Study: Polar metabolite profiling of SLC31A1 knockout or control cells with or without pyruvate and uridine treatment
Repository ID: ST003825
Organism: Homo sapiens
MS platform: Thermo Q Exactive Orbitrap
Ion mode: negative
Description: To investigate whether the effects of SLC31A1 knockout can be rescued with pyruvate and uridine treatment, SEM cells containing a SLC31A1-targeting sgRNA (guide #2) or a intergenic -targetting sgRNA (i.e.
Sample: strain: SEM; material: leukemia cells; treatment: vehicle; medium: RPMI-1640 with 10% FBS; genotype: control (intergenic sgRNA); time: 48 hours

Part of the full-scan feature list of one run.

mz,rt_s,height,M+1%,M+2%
337.059,472,5.8e6,-,-
307.048,472,2.7e7,9,-
306.052,472,6.6e6,-,-
96.970,472,4.3e6,-,-
339.075,472,2.2e6,10,7
135.023,472,1.8e6,-,-
165.041,474,8.2e7,5,1
299.062,474,1.8e6,14,-
309.064,475,8.7e6,9,-
308.067,475,2.2e6,-,-
279.053,475,4.8e7,8,-
278.057,475,1.2e7,-,-
75.009,475,6.6e6,-,-
89.024,475,3.1e6,-,-
226.997,475,2.6e6,-,-
177.041,475,1.9e6,-,-
271.067,475,1.7e6,-,-
135.030,477,5.8e8,5,1
117.019,477,2.9e6,-,-
115.004,477,2.8e6,-,-
245.043,478,2.4e6,-,-
129.019,478,1.1e7,-,-
99.009,478,1.9e6,-,-
309.047,480,1.3e7,12,-
281.052,480,9.3e6,10,2
147.018,480,7.6e6,-,-
144.007,480,1.9e6,-,-
291.036,481,9.5e6,11,-
87.009,481,6.4e6,-,-
96.970,481,6.4e6,-,-
145.014,483,7.8e8,6,-
115.004,483,2.1e7,4,2
191.020,483,1.7e7,7,-
180.991,483,7.2e6,-,-
337.042,483,5.8e6,13,3
142.999,483,5.0e6,6,29
182.988,483,2.4e6,-,-
71.014,484,4.9e6,-,-
363.038,484,2.7e6,-,-
99.009,484,2.4e6,-,-
161.009,484,1.7e6,-,-
98.967,486,2.4e6,-,-
145.007,486,2.3e6,-,-
289.038,486,1.9e6,11,-
179.056,486,1.8e6,-,-
190.036,487,1.8e7,6,-
145.061,487,2.2e6,-,-
88.040,487,2.0e6,-,-
147.019,489,7.0e6,-,-
174.041,489,1.9e6,-,-
96.970,493,4.9e6,-,-
103.004,495,1.1e7,-,-
138.020,495,6.2e6,-,-
231.051,495,3.6e6,-,-
71.014,495,2.2e6,-,-
394.966,496,1.8e7,16,7
306.986,496,2.5e6,12,6
257.982,496,2.0e6,10,19
169.014,498,2.1e6,-,-
94.981,499,3.5e6,-,-
391.089,502,1.9e6,17,3
75.009,505,1.8e6,-,-
339.075,507,2.3e7,10,3
309.064,507,1.3e7,11,22
337.059,507,7.5e6,13,-
338.078,507,5.9e6,-,-
308.068,507,3.6e6,-,-
336.063,507,1.8e6,-,-
335.063,508,2.9e6,-,-
165.041,508,1.7e8,6,1
335.043,510,6.0e6,-,-
129.019,511,6.5e6,-,-
96.970,511,3.1e6,-,-
87.009,511,2.7e6,-,-
115.004,513,3.8e6,-,-
101.024,513,2.0e6,-,-
130.051,514,2.2e6,6,-
335.043,514,1.9e6,-,-
265.057,515,3.1e6,-,-
365.054,515,2.3e6,12,-
119.035,517,1.8e6,-,-
245.031,518,2.6e6,-,-
124.007,520,5.4e6,-,-
349.059,520,3.5e6,12,-
341.073,520,1.9e6,-,-
339.058,521,2.8e6,-,-
300.040,524,3.4e6,16,7
124.007,524,1.2e7,-,-
71.014,526,2.6e6,-,-
175.040,526,2.3e6,-,-
175.016,527,1.3e7,-,-
175.014,527,6.7e6,-,-
175.011,527,2.7e6,-,-
175.049,527,1.7e6,-,-
352.061,529,7.7e6,21,-
175.086,529,7.6e6,-,-
174.017,529,4.5e6,-,-
175.042,529,1.9e6,-,-
145.014,530,1.6e7,-,-
358.047,530,3.6e6,-,-
